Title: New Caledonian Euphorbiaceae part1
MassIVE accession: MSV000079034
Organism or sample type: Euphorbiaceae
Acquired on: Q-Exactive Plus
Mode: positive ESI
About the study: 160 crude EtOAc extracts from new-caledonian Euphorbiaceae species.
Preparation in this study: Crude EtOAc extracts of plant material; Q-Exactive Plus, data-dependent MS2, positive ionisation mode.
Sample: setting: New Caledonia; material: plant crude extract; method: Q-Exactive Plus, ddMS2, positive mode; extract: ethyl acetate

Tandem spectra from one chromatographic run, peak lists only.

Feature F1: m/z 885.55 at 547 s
strong (>30%): 547.234
medium (5-30%): 475.212 548.237 607.255
weak (<5%): 519.239 608.258

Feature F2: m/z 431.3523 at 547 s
strong (>30%): 57.071 151.075 167.070
medium (5-30%): 69.071 71.086 81.070 83.086 85.102 95.086 165.055 165.091 189.091 193.086 207.102

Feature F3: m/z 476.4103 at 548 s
strong (>30%): 57.071 167.070
medium (5-30%): 69.070 71.086 81.070 85.101 95.086 97.101 109.101 151.075 165.091 179.070 193.086 207.102

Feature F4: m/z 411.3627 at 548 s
strong (>30%): 81.070 163.148 411.363
medium (5-30%): 69.071 71.086 83.086 95.086 107.050 107.086 109.102 121.101 135.117 149.133 157.101

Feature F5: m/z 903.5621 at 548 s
strong (>30%): 503.246 565.244 581.276
medium (5-30%): 63.915 494.268 504.250 507.239 521.257 546.222 566.248 580.269 582.280 607.256 625.266

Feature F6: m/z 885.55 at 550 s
strong (>30%): 547.234 548.240 607.255
medium (5-30%): 475.211 502.237 549.273 606.247 608.260
weak (<5%): 501.228 519.241

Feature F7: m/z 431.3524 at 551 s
strong (>30%): 57.071 151.075 165.091 167.070
medium (5-30%): 69.070 71.086 81.070 85.102 95.086 165.054 166.094 189.092 193.086 207.102

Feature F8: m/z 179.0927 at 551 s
strong (>30%): 137.082
medium (5-30%): 56.014 68.050 95.061 97.040 110.071 138.102 179.094
weak (<5%): 136.087

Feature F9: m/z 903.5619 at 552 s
strong (>30%): 503.244 565.245 581.276
medium (5-30%): 494.268 504.248 507.239 521.255 522.258 566.247 579.261 580.267 582.279 607.255 625.266

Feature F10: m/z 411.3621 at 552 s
strong (>30%): 81.070 411.362
medium (5-30%): 57.070 69.070 85.102 93.070 95.086 107.049 107.086 109.101 135.117 145.101 157.101 163.148

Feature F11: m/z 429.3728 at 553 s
strong (>30%): 165.091
medium (5-30%): 57.071 71.086 81.070 95.086 149.096 163.112 164.083 166.094 175.112 177.091 191.107 205.122 311.294

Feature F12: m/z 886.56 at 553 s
strong (>30%): 547.234 548.239 549.260 607.255 608.259
medium (5-30%): 74.097 475.211 501.228 502.237 503.243 531.239 550.278 606.250 609.269

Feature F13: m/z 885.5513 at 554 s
strong (>30%): 547.234 548.239 607.254
medium (5-30%): 446.247 475.210 501.227 502.235 534.227 549.273 606.249 608.260
weak (<5%): 74.097 503.246

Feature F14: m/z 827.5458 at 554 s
strong (>30%): 521.254 548.241 549.249
medium (5-30%): 461.195 475.212 476.217 493.259 503.242 522.259 550.252
weak (<5%): 69.071

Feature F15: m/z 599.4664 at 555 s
strong (>30%): 411.362
medium (5-30%): 81.070 412.366
weak (<5%): 95.086 107.050 157.101

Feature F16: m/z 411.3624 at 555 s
strong (>30%): 81.070 163.148 411.362
medium (5-30%): 57.071 69.071 71.086 95.086 107.049 107.086 109.101 123.117 135.117 149.132 157.101

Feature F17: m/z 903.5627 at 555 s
strong (>30%): 503.244 565.245 581.276
medium (5-30%): 494.268 504.248 507.239 521.255 522.259 566.248 580.268 582.279 607.255 625.266
weak (<5%): 538.257

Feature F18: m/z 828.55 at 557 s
strong (>30%): 521.255 549.250 550.253
medium (5-30%): 461.193 475.213 476.217 493.261 503.245 522.258 548.242 551.257
weak (<5%): 69.070

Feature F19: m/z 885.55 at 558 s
strong (>30%): 547.234 548.241 607.255
medium (5-30%): 446.246 475.208 501.231 502.237 503.243 549.265 606.251 608.258
weak (<5%): 74.097 534.222

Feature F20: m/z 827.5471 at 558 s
strong (>30%): 521.254 548.241 549.249
medium (5-30%): 461.196 475.211 476.217 493.259 503.243 522.257 550.252

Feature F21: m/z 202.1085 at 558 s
strong (>30%): 161.082
medium (5-30%): 120.056 162.086 179.093 202.109
weak (<5%): 79.029 93.045

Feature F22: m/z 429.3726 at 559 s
strong (>30%): 165.091
medium (5-30%): 57.071 71.086 81.070 85.102 95.086 109.101 149.096 163.111 164.084 177.091 191.107 205.123 311.294

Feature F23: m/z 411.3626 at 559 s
strong (>30%): 81.070 163.148 411.362
medium (5-30%): 69.071 83.086 95.086 107.049 107.086 109.101 121.101 123.117 135.117 149.133 157.102

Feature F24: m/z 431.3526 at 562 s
strong (>30%): 57.071 69.071 71.086 165.091 167.070
medium (5-30%): 83.086 85.102 95.086 97.102 151.075 165.055 177.091 193.086 207.102

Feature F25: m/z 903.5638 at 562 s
strong (>30%): 503.245 521.255 537.250 538.257 565.245
medium (5-30%): 465.229 466.236 493.263 504.248 539.261 547.234 566.249 581.277 607.255

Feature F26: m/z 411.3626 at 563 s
strong (>30%): 81.070 411.362
medium (5-30%): 69.071 83.086 85.102 93.070 95.086 107.049 107.086 109.102 121.101 149.132 157.102 163.148

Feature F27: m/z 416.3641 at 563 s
strong (>30%): 150.067 151.075
medium (5-30%): 64.007 152.081 177.091 191.106 416.365
weak (<5%): 57.071

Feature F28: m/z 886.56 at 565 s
strong (>30%): 503.245 515.244 531.240 559.234 591.260
medium (5-30%): 475.209 485.234 521.260 541.224 547.234 548.240 549.250 607.255 609.271

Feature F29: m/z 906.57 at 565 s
strong (>30%): 504.248 505.252 538.255 539.260 540.264 566.248 567.252
medium (5-30%): 503.244 522.259 523.262 537.251 548.238 549.242 565.245

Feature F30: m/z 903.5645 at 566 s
strong (>30%): 503.245 521.256 537.251 538.258 565.246
medium (5-30%): 465.229 493.262 504.249 522.261 539.261 547.235 566.250 581.277 607.256

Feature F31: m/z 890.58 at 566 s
strong (>30%): 504.249 505.252 516.248 517.253 531.240 532.243 533.247 550.253 560.238 561.241 592.264 593.268
medium (5-30%): 486.239 551.258

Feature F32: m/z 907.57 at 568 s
strong (>30%): 504.247 505.251 506.254 523.261 538.255 539.258 540.262 541.266 566.247 567.250 568.254
medium (5-30%): 522.257 524.263 549.241

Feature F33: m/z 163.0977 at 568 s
strong (>30%): 54.035 81.045 122.071 136.087 163.098
medium (5-30%): 80.037 95.061 97.076 121.064 140.082
weak (<5%): 121.076 135.104

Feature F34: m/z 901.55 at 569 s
strong (>30%): 503.245 565.245
medium (5-30%): 491.201 519.240 521.256 536.242 537.250 538.257
weak (<5%): 492.210 501.230 547.235

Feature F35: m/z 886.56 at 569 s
strong (>30%): 503.244 515.244 531.239 559.234 591.260
medium (5-30%): 475.210 485.234 521.260 541.223 547.234 548.240 549.250 607.255 609.271

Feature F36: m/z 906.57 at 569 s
strong (>30%): 504.247 505.251 538.255 539.259 540.263 566.248 567.250
medium (5-30%): 503.243 522.258 523.261 537.250 548.237 549.241 565.245

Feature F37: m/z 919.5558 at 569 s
strong (>30%): 475.213 476.216 503.248 519.242 535.235 536.240 537.249 547.235 551.268 552.272 553.256 563.228 579.263 607.256

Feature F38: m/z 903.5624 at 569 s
strong (>30%): 503.244 521.255 537.250 538.257 565.245
medium (5-30%): 465.228 466.235 493.263 504.249 522.258 539.260 547.234 566.248 607.256

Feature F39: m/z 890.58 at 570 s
strong (>30%): 504.248 505.252 516.248 531.240 532.243 533.246 560.238 561.241 593.267
medium (5-30%): 486.239 517.251 550.252 551.257 592.264

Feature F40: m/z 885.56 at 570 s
strong (>30%): 503.245 547.235 579.261 607.256
medium (5-30%): 475.210 477.222 491.205 501.229 502.238 521.261 531.240 534.226 548.242 549.250

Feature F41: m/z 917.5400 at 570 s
strong (>30%): 475.213 535.235 551.267 552.275
medium (5-30%): 476.218 479.251 489.232 517.225 519.250 534.228 536.239 537.259 547.238 553.245

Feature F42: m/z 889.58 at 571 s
strong (>30%): 504.248 516.248 531.240 532.243 560.238 592.264
medium (5-30%): 486.239 503.244 515.244 533.246 549.248 550.254 559.234 561.241

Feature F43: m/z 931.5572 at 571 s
strong (>30%): 503.247 547.235 575.230 607.256
medium (5-30%): 501.229 519.241 520.249 531.241 537.253 548.239 557.220 565.246 579.262 635.252

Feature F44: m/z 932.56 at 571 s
strong (>30%): 503.247 547.234 548.237 575.229 607.255
medium (5-30%): 501.229 502.229 504.250 519.240 531.239 549.242 576.232 608.258 635.250

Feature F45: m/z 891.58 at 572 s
strong (>30%): 504.247 505.250 517.250 532.242 533.245 534.248 551.255 560.236 561.240 562.242 593.265
medium (5-30%): 487.242 516.246 594.269

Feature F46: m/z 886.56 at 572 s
strong (>30%): 503.246 515.246 531.241 559.235 591.262
medium (5-30%): 475.211 485.235 521.261 541.225 547.235 548.242 549.251 607.257 609.272

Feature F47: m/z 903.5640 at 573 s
strong (>30%): 503.246 521.256 537.251 538.259 565.246
medium (5-30%): 465.229 466.236 493.264 504.250 539.263 547.235 566.250 581.278 607.258

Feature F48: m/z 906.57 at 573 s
strong (>30%): 504.249 505.252 538.256 539.260 540.265 566.249 567.252
medium (5-30%): 503.245 522.260 523.263 537.251 548.239 549.243 565.246

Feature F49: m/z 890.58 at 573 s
strong (>30%): 504.249 516.249 531.241 532.244 533.247 550.253 560.239 561.242 592.264 593.268
medium (5-30%): 486.240 505.253 517.252 551.258

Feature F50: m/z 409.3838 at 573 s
strong (>30%): 81.071 95.086 109.102 137.133
medium (5-30%): 69.071 83.086 107.086 121.102 123.117 135.117 147.117 149.133 161.133 163.149

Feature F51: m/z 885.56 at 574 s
strong (>30%): 503.246 547.235 607.257
medium (5-30%): 475.210 491.206 501.230 502.238 521.262 531.240 534.227 548.242 549.251 559.236 579.262

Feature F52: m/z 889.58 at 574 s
strong (>30%): 504.249 516.249 531.241 532.244 533.247 560.239 592.265
medium (5-30%): 486.241 503.244 515.245 549.248 550.254 559.235 561.241

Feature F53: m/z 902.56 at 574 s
strong (>30%): 503.246 521.257 537.252 538.259 565.246
medium (5-30%): 465.230 466.238 491.202 493.264 519.241 547.235 581.278 607.257 625.267

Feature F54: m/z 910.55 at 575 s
strong (>30%): 537.227 538.230 581.216
medium (5-30%): 511.248 539.232 555.237 556.240 582.219 587.264 588.267
weak (<5%): 512.251 572.237

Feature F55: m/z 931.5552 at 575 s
strong (>30%): 503.248 547.234 575.228 607.256
medium (5-30%): 501.230 519.241 529.226 531.240 537.252 538.258 548.239 565.245 603.224 635.248

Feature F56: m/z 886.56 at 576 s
strong (>30%): 503.244 515.244 531.239 559.234 591.260
medium (5-30%): 459.216 475.210 485.234 521.260 541.223 547.233 548.240 549.250 609.270

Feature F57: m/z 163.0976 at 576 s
strong (>30%): 54.035 81.045 122.071 136.087 163.098
medium (5-30%): 63.970 80.037 95.061 97.076 107.086 121.064 121.076 121.101 140.082

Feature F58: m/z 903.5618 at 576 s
strong (>30%): 503.244 521.255 537.250 538.257 565.245
medium (5-30%): 465.229 466.235 493.262 504.248 539.260 547.235 566.247 581.275 607.254

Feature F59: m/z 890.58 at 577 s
strong (>30%): 504.248 516.247 517.251 531.239 532.242 533.246 560.237 561.240 593.266
medium (5-30%): 486.239 505.251 550.252 551.256 592.263

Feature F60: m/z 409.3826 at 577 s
strong (>30%): 81.070 95.086 109.101 137.132
medium (5-30%): 64.017 69.070 107.086 121.101 123.117 133.101 135.117 147.117 149.132 163.148

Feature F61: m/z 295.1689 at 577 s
strong (>30%): 185.133 188.120 197.132 207.117 211.111 225.127 262.136 267.174 277.158 295.169
medium (5-30%): 133.101 173.096 239.106 247.112

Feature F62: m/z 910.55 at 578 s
strong (>30%): 537.226 538.229 581.216
medium (5-30%): 511.248 539.234 555.237 556.241 582.219 587.263
weak (<5%): 512.251 572.238 588.266

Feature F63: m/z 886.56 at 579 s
strong (>30%): 503.244 515.244 531.239 559.233 591.259
medium (5-30%): 459.216 475.210 485.233 521.259 541.223 547.233 548.240 549.249 609.269

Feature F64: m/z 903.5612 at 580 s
strong (>30%): 503.244 521.255 537.250 538.257 565.244
medium (5-30%): 465.229 466.236 493.266 504.249 522.259 539.261 547.234 566.247 607.254

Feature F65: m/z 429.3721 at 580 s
strong (>30%): 165.091
medium (5-30%): 57.071 71.086 81.070 85.102 95.086 149.096 163.112 164.083 166.094 177.091 191.106 205.122 311.294

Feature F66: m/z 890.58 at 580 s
strong (>30%): 504.248 505.253 516.247 517.252 531.240 532.243 533.246 550.252 560.238 561.241 593.267
medium (5-30%): 486.238 551.257 592.264

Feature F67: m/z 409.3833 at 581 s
strong (>30%): 81.070 95.086 109.101 123.117 137.132
medium (5-30%): 64.021 69.071 107.086 121.101 133.101 135.117 147.116 149.132 163.147

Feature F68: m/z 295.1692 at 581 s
strong (>30%): 133.101 185.132 188.119 207.116 211.111 225.127 267.175 277.158 295.169
medium (5-30%): 69.070 79.055 95.086 173.096 262.135

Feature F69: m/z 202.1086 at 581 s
strong (>30%): 161.082
medium (5-30%): 93.045 120.056 162.087 202.109
weak (<5%): 79.030 121.064 179.093

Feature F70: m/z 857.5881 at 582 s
strong (>30%): 317.209 335.162 629.380
medium (5-30%): 64.012 64.016 81.070 277.160 295.169 318.212 333.205 336.166 630.383
weak (<5%): 93.070 95.086

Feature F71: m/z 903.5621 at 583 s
strong (>30%): 503.245 521.256 537.250 538.257 565.245
medium (5-30%): 465.229 466.235 493.264 504.249 522.260 539.261 547.235 566.248 607.253

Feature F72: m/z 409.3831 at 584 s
strong (>30%): 81.070 95.086 109.101 123.117 137.132
medium (5-30%): 69.070 107.086 121.101 133.101 135.117 147.117 149.132 161.132 163.148

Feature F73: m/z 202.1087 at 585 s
strong (>30%): 161.082
medium (5-30%): 79.029 120.056 179.093 202.108
weak (<5%): 93.045 162.086

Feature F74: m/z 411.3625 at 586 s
strong (>30%): 81.070 83.086 411.362
medium (5-30%): 55.055 57.071 69.070 71.086 95.086 97.065 97.102 107.049 109.065 109.101 157.101

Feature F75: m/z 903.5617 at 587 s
strong (>30%): 503.244 521.255 537.250 538.257 565.244
medium (5-30%): 465.228 493.265 504.248 519.238 539.260 547.234 566.249 607.255 625.267

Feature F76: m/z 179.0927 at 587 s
strong (>30%): 95.061 137.082
medium (5-30%): 56.014 68.050 97.040 110.072 112.087 120.056 136.087 138.102 161.082 162.102 179.094
weak (<5%): 97.076

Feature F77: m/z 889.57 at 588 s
strong (>30%): 504.248 516.248 531.240 532.243 533.247 560.238 592.264
medium (5-30%): 486.239 503.243 515.244 549.246 550.253 559.235 561.240

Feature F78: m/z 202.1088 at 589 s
strong (>30%): 161.082
medium (5-30%): 93.045 120.056 162.087 179.092 202.109
weak (<5%): 79.030 134.071

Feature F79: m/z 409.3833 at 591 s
strong (>30%): 81.070 95.086 109.101 137.132
medium (5-30%): 69.070 83.086 93.070 107.086 121.101 123.117 135.117 147.117 149.132 163.148

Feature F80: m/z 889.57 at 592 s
strong (>30%): 503.243 504.248 516.247 531.240 532.243 533.246 549.248 550.253 559.235 560.237 592.264 610.273
medium (5-30%): 515.241 591.258

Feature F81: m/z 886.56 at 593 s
strong (>30%): 503.245 515.246 531.239 547.234 549.250 559.234 591.260 609.271
medium (5-30%): 475.211 485.234 521.260 548.240 607.256 608.262

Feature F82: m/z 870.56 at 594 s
strong (>30%): 533.255 592.268 593.276
medium (5-30%): 459.217 460.224 519.239 531.239 532.245
weak (<5%): 492.252

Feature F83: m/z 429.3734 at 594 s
strong (>30%): 165.091
medium (5-30%): 57.071 69.071 71.086 81.070 85.102 95.086 107.086 109.102 163.112 164.083 177.091 191.107 311.295

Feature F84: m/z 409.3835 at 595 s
strong (>30%): 81.070 95.086 109.101 137.132
medium (5-30%): 69.070 83.086 93.070 107.086 121.101 123.117 133.101 135.117 147.117 149.132

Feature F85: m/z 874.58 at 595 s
strong (>30%): 533.255 534.258 535.261 593.273 594.278 595.282
medium (5-30%): 64.019 460.222 461.227 462.233 521.246 536.264 592.268 596.284

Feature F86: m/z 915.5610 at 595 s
strong (>30%): 531.239 549.250 577.246 591.261 605.278 608.265 609.271 637.290
medium (5-30%): 503.246 532.243 535.233 550.256 578.243 592.264

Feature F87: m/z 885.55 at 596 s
strong (>30%): 503.245 547.234 607.255
medium (5-30%): 475.208 501.229 519.242 521.258 531.241 534.225 535.236 548.240 549.250 579.263 608.262

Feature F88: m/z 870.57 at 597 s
strong (>30%): 533.256 592.270 593.277
medium (5-30%): 459.219 460.225 519.240 531.241
weak (<5%): 492.254 532.247

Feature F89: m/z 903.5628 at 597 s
strong (>30%): 459.219 503.249 519.242 520.246 531.241 533.259 537.254 538.260 547.235 565.246 566.249 591.264 592.271 597.273

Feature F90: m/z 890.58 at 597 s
strong (>30%): 504.249 505.253 522.265 532.244 533.247 549.249 550.254 551.258 560.239 561.241 592.265 593.268 610.275 611.278

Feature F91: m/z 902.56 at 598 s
strong (>30%): 491.199 503.241 519.242 529.225 531.241 533.261 537.255 547.234 563.229 564.234 565.245 591.263 592.270 623.250
